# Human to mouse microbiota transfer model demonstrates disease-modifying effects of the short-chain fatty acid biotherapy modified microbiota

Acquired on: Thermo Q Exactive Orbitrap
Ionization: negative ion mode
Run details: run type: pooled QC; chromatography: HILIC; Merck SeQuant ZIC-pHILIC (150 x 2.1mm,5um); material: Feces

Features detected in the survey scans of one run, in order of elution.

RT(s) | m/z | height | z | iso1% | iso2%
896 | 171.139 | 6.4e4 | - | - | -
896 | 550.061 | 6.2e4 | - | - | -
896 | 124.002 | 5.7e4 | - | - | -
897 | 184.001 | 2.6e5 | - | - | -
897 | 203.067 | 2.0e5 | - | - | -
897 | 273.992 | 1.6e5 | - | - | -
897 | 272.054 | 1.2e5 | - | - | -
897 | 232.046 | 9.3e4 | - | - | -
897 | 394.037 | 9.1e4 | - | - | -
897 | 338.067 | 8.6e4 | - | - | -
897 | 265.979 | 8.5e4 | - | - | -
897 | 214.049 | 5.5e4 | - | - | -
897 | 98.025 | 5.4e4 | - | - | -
897 | 159.030 | 4.5e4 | - | - | -
898 | 248.023 | 1.1e5 | - | - | -
898 | 292.115 | 9.4e4 | - | - | -
898 | 87.009 | 7.9e4 | - | - | -
898 | 246.898 | 4.9e4 | - | - | -
899 | 165.019 | 3.2e5 | - | - | -
899 | 205.017 | 2.0e5 | - | - | -
899 | 183.035 | 1.5e5 | - | - | -
899 | 157.087 | 1.3e5 | - | - | -
899 | 330.061 | 1.3e5 | - | - | -
899 | 119.035 | 1.1e5 | - | - | -
899 | 185.057 | 1.0e5 | - | - | -
899 | 188.023 | 9.9e4 | - | - | -
899 | 146.000 | 6.9e4 | - | - | -
899 | 632.171 | 6.2e4 | - | - | -
899 | 306.095 | 5.7e4 | - | - | -
900 | 145.082 | 2.9e5 | - | - | -
900 | 142.051 | 1.1e5 | - | - | -
900 | 527.094 | 8.0e4 | - | - | -
900 | 384.098 | 8.0e4 | - | - | -
900 | 116.934 | 6.9e4 | - | - | -
900 | 218.985 | 5.6e4 | - | - | -
900 | 398.053 | 5.1e4 | - | - | -
900 | 634.154 | 5.1e4 | - | - | -
901 | 239.077 | 7.8e4 | - | - | -
901 | 352.044 | 7.6e4 | - | - | -
901 | 170.997 | 5.3e4 | - | - | -
901 | 167.056 | 5.2e4 | - | - | -
901 | 235.121 | 4.9e4 | - | - | -
902 | 336.079 | 3.4e5 | 1 | 18 | -
902 | 168.016 | 1.8e5 | - | - | -
902 | 188.067 | 1.7e5 | - | - | -
902 | 125.035 | 1.4e5 | - | - | -
902 | 225.002 | 1.4e5 | - | - | -
902 | 523.076 | 1.1e5 | - | - | -
902 | 358.060 | 1.0e5 | - | - | -
902 | 297.243 | 7.9e4 | - | - | -
902 | 392.036 | 6.5e4 | - | - | -
902 | 187.039 | 6.3e4 | - | - | -
902 | 102.990 | 6.0e4 | - | - | -
902 | 726.239 | 5.5e4 | - | - | -
903 | 145.071 | 2.9e5 | - | - | -
903 | 504.129 | 1.2e5 | - | - | -
903 | 183.018 | 1.2e5 | - | - | -
903 | 417.162 | 7.2e4 | - | - | -
903 | 375.074 | 5.7e4 | - | - | -
903 | 158.046 | 5.3e4 | - | - | -
903 | 166.061 | 4.9e4 | - | - | -
903 | 185.105 | 4.8e4 | - | - | -
903 | 633.169 | 1.4e5 | - | - | -
903 | 351.059 | 1.2e5 | - | - | -
903 | 174.041 | 9.1e4 | - | - | -
903 | 116.035 | 6.2e4 | - | - | -
903 | 143.071 | 5.9e4 | - | - | -
903 | 191.056 | 5.7e4 | - | - | -
903 | 333.178 | 5.3e4 | - | - | -
903 | 223.010 | 5.3e4 | - | - | -
903 | 313.131 | 4.8e4 | - | - | -
904 | 185.041 | 3.7e5 | 1 | 20 | -
904 | 230.039 | 3.1e5 | - | - | -
904 | 335.096 | 2.7e5 | - | - | -
904 | 357.076 | 1.9e5 | - | - | -
904 | 241.012 | 1.4e5 | - | - | -
904 | 481.162 | 8.6e4 | - | - | -
904 | 270.157 | 8.3e4 | - | - | -
904 | 329.078 | 7.6e4 | - | - | -
904 | 372.955 | 7.3e4 | - | - | -
904 | 655.148 | 7.3e4 | - | - | -
904 | 155.107 | 6.1e4 | - | - | -
904 | 273.038 | 6.1e4 | - | - | -
904 | 497.015 | 4.9e4 | - | - | -
905 | 225.034 | 1.6e5 | - | - | -
905 | 266.991 | 9.5e4 | - | - | -
905 | 109.040 | 8.8e4 | - | - | -
905 | 154.027 | 8.7e4 | - | - | -
905 | 457.023 | 8.4e4 | - | - | -
905 | 245.018 | 6.8e4 | - | - | -
905 | 218.035 | 6.1e4 | - | - | -
905 | 151.040 | 5.0e4 | - | - | -
905 | 300.132 | 4.9e4 | - | - | -
905 | 251.005 | 4.4e4 | - | - | -
906 | 145.043 | 3.4e5 | - | - | -
906 | 145.084 | 3.2e5 | - | - | -
906 | 385.146 | 1.5e5 | - | - | -
906 | 306.983 | 1.4e5 | - | - | -
906 | 571.081 | 1.3e5 | - | - | -
906 | 678.498 | 1.3e5 | - | - | -
906 | 391.052 | 7.9e4 | - | - | -
906 | 416.025 | 7.3e4 | - | - | -
906 | 503.143 | 5.8e4 | - | - | -
906 | 203.056 | 4.5e4 | - | - | -
907 | 273.008 | 2.7e5 | - | - | -
907 | 319.027 | 1.6e5 | - | - | -
907 | 509.081 | 1.3e5 | - | - | -
907 | 113.024 | 1.2e5 | - | - | -
907 | 251.026 | 1.1e5 | - | - | -
907 | 291.006 | 8.1e4 | - | - | -
907 | 397.068 | 7.4e4 | - | - | -
907 | 330.998 | 6.9e4 | - | - | -
907 | 322.113 | 6.9e4 | - | - | -
907 | 144.066 | 5.1e4 | - | - | -
907 | 117.055 | 4.9e4 | - | - | -
907 | 149.045 | 4.7e4 | - | - | -
908 | 166.957 | 3.4e5 | - | - | -
908 | 549.100 | 1.8e5 | 1 | 21 | -
908 | 313.000 | 1.4e5 | - | - | -
908 | 339.057 | 8.5e4 | - | - | -
908 | 378.971 | 6.5e4 | - | - | -
908 | 288.982 | 6.3e4 | - | - | -
908 | 356.990 | 5.3e4 | - | - | -
908 | 238.108 | 4.5e4 | - | - | -
909 | 328.128 | 1.3e5 | - | - | -
909 | 145.081 | 9.0e4 | - | - | -
909 | 242.052 | 7.4e4 | - | - | -
909 | 322.063 | 6.7e4 | - | - | -
910 | 677.496 | 2.7e5 | - | - | -
910 | 179.056 | 1.7e5 | - | - | -
910 | 127.897 | 1.6e5 | - | - | -
910 | 412.947 | 6.8e4 | - | - | -
910 | 210.986 | 6.5e4 | - | - | -
910 | 95.961 | 5.3e4 | - | - | -
910 | 197.045 | 5.2e4 | - | - | -
910 | 235.170 | 5.0e4 | - | - | -
910 | 214.970 | 4.5e4 | - | - | -
911 | 95.980 | 1.9e5 | - | - | -
911 | 534.255 | 1.7e5 | - | - | -
911 | 178.815 | 1.6e5 | - | - | -
911 | 430.060 | 1.1e5 | - | - | -
911 | 757.422 | 1.0e5 | 1 | 51 | -
911 | 300.049 | 8.6e4 | - | - | -
911 | 489.104 | 8.5e4 | - | - | -
911 | 451.039 | 7.1e4 | - | - | -
911 | 258.981 | 5.5e4 | - | - | -
911 | 823.562 | 5.0e4 | - | - | -
911 | 112.040 | 4.9e4 | - | - | -
912 | 142.917 | 3.4e5 | - | - | -
912 | 739.497 | 2.8e5 | - | - | -
912 | 759.420 | 1.3e5 | - | - | -
912 | 193.035 | 1.2e5 | - | - | -
912 | 344.045 | 4.9e4 | - | - | -
913 | 89.024 | 3.4e5 | - | - | -
913 | 302.533 | 2.7e5 | - | - | -
913 | 300.081 | 1.2e5 | - | - | -
913 | 226.964 | 6.5e4 | - | - | -
913 | 326.026 | 6.0e4 | - | - | -
914 | 140.919 | 3.0e5 | - | - | -
914 | 132.039 | 1.3e5 | - | - | -
914 | 354.072 | 4.9e4 | - | - | -
914 | 158.046 | 4.4e4 | - | - | -
915 | 172.010 | 3.3e5 | - | - | -
915 | 259.976 | 1.7e5 | 1 | 23 | -
915 | 229.012 | 1.3e5 | - | - | -
915 | 337.078 | 9.4e4 | - | - | -
915 | 293.952 | 7.8e4 | - | - | -
915 | 227.980 | 7.0e4 | - | - | -
915 | 339.178 | 7.0e4 | - | - | -
915 | 169.986 | 6.6e4 | - | - | -
915 | 232.980 | 5.6e4 | - | - | -
915 | 214.833 | 4.8e4 | - | - | -
915 | 159.030 | 4.6e4 | - | - | -
916 | 194.004 | 2.8e5 | - | - | -
916 | 628.054 | 1.6e5 | 1 | 24 | -
916 | 180.951 | 1.3e5 | - | - | -
916 | 299.097 | 1.1e5 | - | - | -
916 | 315.096 | 8.3e4 | - | - | -
916 | 133.027 | 6.9e4 | - | - | -
916 | 267.072 | 6.2e4 | - | - | -
916 | 309.032 | 5.9e4 | - | - | -
916 | 238.016 | 5.2e4 | - | - | -
916 | 584.365 | 4.8e4 | - | - | -
916 | 187.987 | 2.5e5 | - | - | -
916 | 216.012 | 1.3e5 | - | - | -
916 | 138.980 | 6.8e4 | - | - | -
916 | 299.969 | 6.7e4 | - | - | -
916 | 359.923 | 4.4e4 | - | - | -
917 | 122.985 | 2.8e5 | 1 | 14 | -
917 | 168.043 | 1.2e5 | - | - | -
917 | 265.081 | 1.1e5 | - | - | -
917 | 287.049 | 1.1e5 | - | - | -
917 | 217.083 | 1.1e5 | - | - | -
917 | 173.010 | 1.0e5 | - | - | -
917 | 176.817 | 8.9e4 | - | - | -
917 | 145.979 | 4.9e4 | - | - | -
917 | 331.013 | 4.5e4 | - | - | -
917 | 123.993 | 4.4e4 | - | - | -
918 | 356.015 | 2.9e5 | - | - | -
918 | 96.977 | 1.8e5 | - | - | -
918 | 320.052 | 1.5e5 | - | - | -
918 | 311.109 | 1.2e5 | - | - | -
918 | 328.041 | 9.5e4 | - | - | -
918 | 303.034 | 7.5e4 | - | - | -
918 | 377.997 | 5.4e4 | - | - | -
918 | 253.119 | 5.3e4 | - | - | -
918 | 277.974 | 5.0e4 | - | - | -
918 | 149.033 | 4.9e4 | - | - | -
918 | 140.071 | 4.6e4 | - | - | -
919 | 95.962 | 1.1e5 | - | - | -
919 | 286.065 | 8.9e4 | - | - | -
919 | 131.054 | 7.9e4 | - | - | -
919 | 760.422 | 6.2e4 | - | - | -
919 | 101.989 | 6.0e4 | - | - | -
919 | 199.109 | 5.3e4 | - | - | -
919 | 169.849 | 5.1e4 | - | - | -
919 | 173.045 | 4.6e4 | - | - | -
919 | 517.098 | 4.4e4 | - | - | -
920 | 245.062 | 3.7e5 | - | - | -
920 | 244.101 | 2.3e5 | - | - | -
920 | 122.025 | 1.9e5 | - | - | -
920 | 218.103 | 1.0e5 | - | - | -
920 | 324.032 | 9.3e4 | - | - | -
920 | 167.035 | 6.8e4 | - | - | -
920 | 131.028 | 6.8e4 | - | - | -
920 | 128.072 | 5.4e4 | - | - | -
920 | 820.567 | 5.3e4 | - | - | -
921 | 152.012 | 2.3e5 | - | - | -
921 | 193.020 | 1.9e5 | - | - | -
921 | 171.026 | 1.3e5 | - | - | -
921 | 232.046 | 1.2e5 | - | - | -
921 | 131.061 | 1.1e5 | - | - | -
921 | 111.020 | 1.0e5 | - | - | -
921 | 132.010 | 6.9e4 | - | - | -
921 | 284.039 | 6.0e4 | - | - | -
921 | 200.069 | 4.6e4 | - | - | -
921 | 154.052 | 4.5e4 | - | - | -
922 | 95.980 | 2.0e5 | - | - | -
922 | 321.130 | 1.4e5 | - | - | -
922 | 266.041 | 1.4e5 | - | - | -
922 | 95.025 | 1.1e5 | - | - | -
922 | 305.012 | 1.0e5 | - | - | -
922 | 314.112 | 9.3e4 | - | - | -
922 | 345.010 | 6.2e4 | - | - | -
922 | 169.002 | 4.6e4 | - | - | -
922 | 189.005 | 4.5e4 | - | - | -
922 | 136.962 | 4.4e4 | - | - | -
923 | 187.003 | 1.9e5 | - | - | -
923 | 313.080 | 1.4e5 | - | - | -
923 | 132.043 | 1.1e5 | - | - | -
923 | 164.035 | 9.5e4 | - | - | -
923 | 228.064 | 9.5e4 | - | - | -
923 | 180.813 | 8.0e4 | - | - | -
923 | 263.100 | 6.4e4 | - | - | -
923 | 223.798 | 5.6e4 | - | - | -
924 | 89.024 | 2.9e5 | - | - | -
924 | 215.028 | 2.7e5 | - | - | -
924 | 216.023 | 2.3e5 | - | - | -
924 | 160.046 | 6.8e4 | - | - | -
924 | 316.982 | 4.7e4 | - | - | -
924 | 364.956 | 4.6e4 | - | - | -
924 | 237.010 | 4.4e4 | - | - | -
925 | 131.035 | 2.0e5 | - | - | -
925 | 120.066 | 1.1e5 | - | - | -
925 | 274.104 | 9.3e4 | - | - | -
925 | 244.033 | 7.1e4 | - | - | -
925 | 292.968 | 6.6e4 | - | - | -
926 | 131.030 | 8.3e4 | - | - | -
926 | 131.065 | 6.8e4 | - | - | -
926 | 211.018 | 6.4e4 | - | - | -
926 | 276.990 | 5.6e4 | - | - | -
926 | 321.998 | 4.7e4 | - | - | -
927 | 258.992 | 1.3e5 | - | - | -
927 | 226.996 | 7.6e4 | - | - | -
927 | 350.023 | 7.3e4 | - | - | -
927 | 398.931 | 5.1e4 | - | - | -
928 | 283.020 | 2.9e5 | 1 | 10 | -
928 | 96.960 | 1.0e5 | - | - | -
928 | 298.984 | 8.4e4 | - | - | -
928 | 358.939 | 5.7e4 | - | - | -
930 | 181.072 | 5.5e4 | - | - | -
930 | 214.048 | 3.7e5 | - | - | -
930 | 423.029 | 1.4e5 | - | - | -
930 | 246.146 | 7.3e4 | - | - | -
930 | 124.007 | 6.8e4 | - | - | -
930 | 131.062 | 6.1e4 | - | - | -
931 | 387.970 | 4.8e4 | - | - | -
932 | 258.038 | 3.7e5 | - | - | -
932 | 95.962 | 5.7e4 | - | - | -
933 | 241.089 | 6.3e4 | - | - | -
934 | 307.114 | 2.6e5 | 1 | 14 | -
934 | 312.900 | 6.6e4 | - | - | -
934 | 239.140 | 6.3e4 | - | - | -
934 | 288.156 | 5.2e4 | - | - | -
935 | 483.184 | 3.4e5 | 1 | 27 | -
936 | 96.977 | 1.5e5 | - | - | -
937 | 369.021 | 1.3e5 | - | - | -
937 | 105.936 | 1.2e5 | - | - | -
937 | 158.976 | 1.2e5 | - | - | -
939 | 280.905 | 7.8e4 | - | - | -
939 | 190.919 | 7.2e4 | - | - | -
939 | 229.045 | 6.8e4 | - | - | -
939 | 391.003 | 5.4e4 | - | - | -
939 | 174.954 | 5.4e4 | - | - | -
940 | 168.991 | 1.7e5 | - | - | -
940 | 285.040 | 1.3e5 | - | - | -
940 | 96.960 | 1.1e5 | - | - | -
940 | 173.016 | 9.2e4 | - | - | -
940 | 132.984 | 6.2e4 | - | - | -
940 | 450.816 | 5.3e4 | - | - | -
941 | 89.024 | 2.3e5 | - | - | -
941 | 282.157 | 1.4e5 | - | - | -
941 | 334.125 | 1.1e5 | - | - | -
941 | 113.072 | 5.8e4 | - | - | -
941 | 208.062 | 5.2e4 | - | - | -
941 | 136.040 | 4.8e4 | - | - | -
941 | 418.865 | 4.7e4 | - | - | -
941 | 325.033 | 4.6e4 | - | - | -
942 | 185.093 | 1.8e5 | - | - | -
942 | 267.039 | 7.6e4 | - | - | -
942 | 412.986 | 7.1e4 | - | - | -
942 | 478.958 | 6.2e4 | - | - | -
942 | 335.048 | 4.5e4 | - | - | -
943 | 291.058 | 2.0e5 | - | - | -
943 | 357.031 | 1.0e5 | - | - | -
943 | 269.063 | 9.2e4 | - | - | -
943 | 372.994 | 6.1e4 | - | - | -
943 | 379.010 | 4.7e4 | - | - | -
943 | 198.955 | 4.5e4 | - | - | -
944 | 171.041 | 3.8e5 | 1 | 9 | -
944 | 290.099 | 1.2e5 | - | - | -
944 | 211.033 | 7.7e4 | - | - | -
944 | 400.867 | 7.1e4 | - | - | -
944 | 141.966 | 5.9e4 | - | - | -
944 | 352.894 | 5.8e4 | - | - | -
944 | 518.950 | 4.6e4 | - | - | -
945 | 180.958 | 2.7e5 | - | - | -
945 | 189.052 | 2.2e5 | - | - | -
945 | 341.867 | 5.2e4 | - | - | -
946 | 129.019 | 2.2e5 | - | - | -
946 | 247.912 | 1.0e5 | - | - | -
946 | 350.869 | 8.1e4 | - | - | -
946 | 206.938 | 5.0e4 | - | - | -
946 | 246.930 | 1.8e5 | - | - | -
946 | 394.850 | 1.2e5 | - | - | -
946 | 272.922 | 6.3e4 | - | - | -
946 | 308.882 | 6.0e4 | - | - | -
946 | 286.923 | 4.8e4 | - | - | -
946 | 427.024 | 4.5e4 | - | - | -
947 | 300.894 | 8.2e4 | - | - | -
947 | 235.904 | 8.0e4 | - | - | -
947 | 542.192 | 5.1e4 | - | - | -
947 | 202.919 | 4.8e4 | - | - | -
948 | 140.978 | 2.8e5 | - | - | -
948 | 328.878 | 2.1e5 | - | - | -
948 | 233.078 | 1.6e5 | - | - | -
948 | 148.962 | 1.6e5 | - | - | -
948 | 244.905 | 1.2e5 | - | - | -
948 | 466.001 | 7.9e4 | - | - | -
948 | 344.853 | 6.7e4 | - | - | -
948 | 291.895 | 6.7e4 | - | - | -
948 | 306.897 | 5.6e4 | - | - | -
949 | 262.907 | 2.0e5 | - | - | -
949 | 334.896 | 1.1e5 | - | - | -
949 | 288.885 | 1.0e5 | - | - | -
949 | 188.954 | 8.9e4 | - | - | -
949 | 255.900 | 6.5e4 | - | - | -
950 | 426.022 | 3.1e5 | - | - | -
950 | 162.960 | 3.0e5 | - | - | -
950 | 182.931 | 8.9e4 | - | - | -
950 | 260.089 | 8.8e4 | - | - | -
950 | 310.877 | 7.5e4 | - | - | -
950 | 434.842 | 6.6e4 | - | - | -
950 | 196.935 | 5.0e4 | - | - | -
951 | 228.932 | 3.3e5 | - | - | -
951 | 204.913 | 2.1e5 | - | - | -
951 | 294.903 | 1.2e5 | - | - | -
951 | 238.913 | 5.9e4 | - | - | -
951 | 500.814 | 4.6e4 | - | - | -
952 | 174.088 | 1.5e5 | - | - | -
952 | 182.955 | 5.1e4 | - | - | -
952 | 312.915 | 5.0e4 | - | - | -
953 | 188.939 | 4.0e5 | - | - | -
953 | 131.082 | 8.0e4 | - | - | -
953 | 227.916 | 7.5e4 | - | - | -
953 | 238.889 | 7.3e4 | - | - | -
953 | 397.129 | 5.0e4 | - | - | -
954 | 138.941 | 8.5e4 | - | - | -
954 | 410.824 | 5.5e4 | - | - | -
955 | 144.028 | 1.7e5 | - | - | -
955 | 184.008 | 7.9e4 | - | - | -
956 | 256.890 | 7.5e4 | - | - | -
956 | 265.957 | 5.7e4 | - | - | -
956 | 437.892 | 5.1e4 | - | - | -
957 | 231.060 | 2.5e5 | 1 | 8 | -
957 | 206.950 | 2.3e5 | - | - | -
957 | 199.985 | 7.4e4 | - | - | -
957 | 331.928 | 7.0e4 | - | - | -
957 | 371.920 | 5.7e4 | - | - | -
957 | 166.010 | 4.9e4 | - | - | -
